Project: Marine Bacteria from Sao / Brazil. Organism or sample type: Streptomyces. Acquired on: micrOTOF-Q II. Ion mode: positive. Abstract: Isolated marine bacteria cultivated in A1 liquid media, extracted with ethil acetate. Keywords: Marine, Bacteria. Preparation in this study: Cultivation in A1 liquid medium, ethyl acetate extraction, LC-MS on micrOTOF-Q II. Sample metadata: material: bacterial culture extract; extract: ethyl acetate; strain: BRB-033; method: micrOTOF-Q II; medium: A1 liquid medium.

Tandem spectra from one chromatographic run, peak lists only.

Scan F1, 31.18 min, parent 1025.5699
> 33 %: 1025.5619
8–33 %: 395.1717 / 413.1755 / 453.2058 / 595.3406 / 599.2650 / 635.3760 / 639.2876 / 781.4338 / 785.3591
≤ 8 %: 355.1260 / 396.1698 / 409.2579 / 410.2451 / 414.1800 / 427.3083 / 541.2086 / 581.2540 / 596.3458 / 597.3564 / 600.2732 / 636.3963 / 640.3174 / 782.4363 / 786.3552 / 821.4692 / 822.4622 / 825.3553

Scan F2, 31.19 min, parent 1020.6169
> 33 %: 373.1840 / 427.3002 / 1020.6158
8–33 %: 95.0837 / 111.0456 / 355.1673 / 413.2031 / 428.3062 / 431.2276 / 453.2207 / 559.2808 / 595.3475 / 599.2718 / 613.3862 / 617.3144 / 781.4365 / 785.3789 / 799.4904 / 800.4797 / 985.5732
≤ 8 %: 395.1674 / 409.2607 / 435.2039 / 560.2745 / 618.3165 / 635.3765 / 639.3068 / 745.3674

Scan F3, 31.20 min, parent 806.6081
> 33 %: 305.2505 / 341.3411 / 355.2111 / 407.3087 / 415.1787 / 423.3080 / 481.3480 / 482.3564 / 539.3888 / 540.4022 / 790.5771
8–33 %: 98.1025 / 121.0607 / 261.2290 / 283.2975 / 291.2181 / 299.7415 / 306.2479 / 366.7790 / 389.2899 / 399.2481 / 465.3452 / 500.3826 / 515.4639 / 541.3947 / 558.3760 / 789.5626 / 791.5874

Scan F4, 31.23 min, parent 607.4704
> 33 %: 355.0710
8–33 %: 117.0886 / 285.0026 / 291.2199 / 299.0689 / 356.0736 / 373.0722 / 407.2992 / 415.0358 / 418.9993 / 489.0493
≤ 8 %: 115.0784 / 266.9966 / 309.2602 / 344.9803 / 349.2634 / 367.2713 / 371.1109 / 402.9647 / 425.3179 / 465.3415 / 483.3481 / 523.3837 / 550.2388 / 573.5038 / 577.1125 / 578.1208 / 605.4410

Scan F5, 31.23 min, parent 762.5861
> 33 %: 349.2685 / 495.3592 / 745.5355 / 760.5633 / 760.8636
8–33 %: 101.0670 / 113.0595 / 133.0860 / 149.0969 / 261.2227 / 287.2527 / 305.2499 / 311.1942 / 311.3268 / 312.3259 / 337.2159 / 345.2828 / 352.2081 / 353.2150 / 355.2189 / 369.3704 / 407.2905 / 427.4128 / 445.4174 / 496.3666 / 553.4105 / 707.3275 / 746.5477

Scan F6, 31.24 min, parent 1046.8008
> 33 %: 1046.7899
≤ 8 %: 89.0559 / 99.0394 / 111.1117 / 117.0914 / 130.0452 / 131.0641 / 133.0848 / 135.0985 / 155.1024 / 227.2008 / 255.2368 / 257.2527 / 265.1568 / 307.2766 / 312.3278 / 397.3906 / 422.2679 / 423.2164 / 446.9044 / 519.4816 / 522.5737 / 563.3172 / 709.4878 / 710.4702 / 711.4871 / 818.4750 / 1029.8048

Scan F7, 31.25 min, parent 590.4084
> 33 %: 291.2270 / 311.1900 / 590.4059
8–33 %: 91.0495 / 119.0805 / 121.0643 / 293.1790 / 294.1885 / 303.2571 / 426.3140 / 433.2287 / 437.3184 / 438.3246 / 447.2510 / 518.1899 / 555.4115 / 573.3917 / 574.3726 / 575.4767 / 587.4421 / 588.4213
≤ 8 %: 125.0965 / 287.2571 / 335.2260 / 425.3125 / 457.3765 / 529.4147 / 577.5690

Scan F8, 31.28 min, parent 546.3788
> 33 %: 91.0487 / 546.3746
8–33 %: 105.0672 / 109.0974 / 121.0649 / 129.0891 / 163.0746 / 255.2272 / 291.2175 / 294.3101 / 296.3274 / 303.1328 / 305.2405 / 349.2560 / 357.1686 / 389.1970 / 397.2964 / 403.2309 / 407.2467 / 409.3064 / 419.3328 / 449.3596 / 492.2728 / 527.3919 / 529.3607 / 531.4814 / 543.4343 / 544.4691

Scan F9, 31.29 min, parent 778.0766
> 33 %: 117.0882 / 130.0397 / 283.3127 / 291.2228 / 297.2248 / 299.2174 / 301.8957 / 309.2526 / 315.2786 / 319.2430 / 341.3300 / 342.3381 / 357.3323 / 381.3140 / 399.3783 / 429.2874 / 442.3222 / 523.3981 / 592.3739 / 643.4332 / 735.4958 / 761.4832
8–33 %: 265.1785 / 354.7929 / 400.4128 / 484.3253 / 507.4151 / 618.3024

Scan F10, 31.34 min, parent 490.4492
> 33 %: 95.0855 / 130.1547 / 269.2514 / 283.2604 / 291.2275 / 357.1456 / 437.1727 / 447.3572 / 455.3347 / 457.3461 / 488.4327
8–33 %: 91.0488 / 117.0861 / 270.2203 / 313.2758 / 319.2854 / 329.2845 / 355.1565 / 431.2629 / 449.3008 / 453.3479 / 456.3105 / 471.3440 / 472.3878 / 473.2942 / 473.4093 / 474.3691 / 475.4000

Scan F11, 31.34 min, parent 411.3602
> 33 %: 353.1308 / 354.1331 / 409.3233
8–33 %: 91.0549 / 105.0697 / 107.0931 / 163.0745 / 260.2068 / 263.1258 / 289.1512 / 301.1357 / 310.1228 / 357.1462 / 359.3184 / 365.2881 / 367.3354 / 371.3013 / 372.3503 / 375.3295 / 391.4243 / 392.2682 / 393.3160
≤ 8 %: 95.0943 / 170.0992 / 275.1360 / 318.1308 / 367.2427 / 386.3690

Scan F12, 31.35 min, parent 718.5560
> 33 %: 305.2491 / 311.1853 / 341.3365 / 451.3461 / 503.2953 / 509.3906 / 699.5350 / 701.5090 / 702.5205 / 716.5399
8–33 %: 117.0924 / 261.2084 / 283.2904 / 291.2370 / 293.1891 / 306.2474 / 308.2539 / 335.2491 / 355.2321 / 363.2889 / 369.2467 / 382.2009 / 389.3078 / 399.3792 / 447.3487 / 452.3494 / 632.4160 / 715.4748
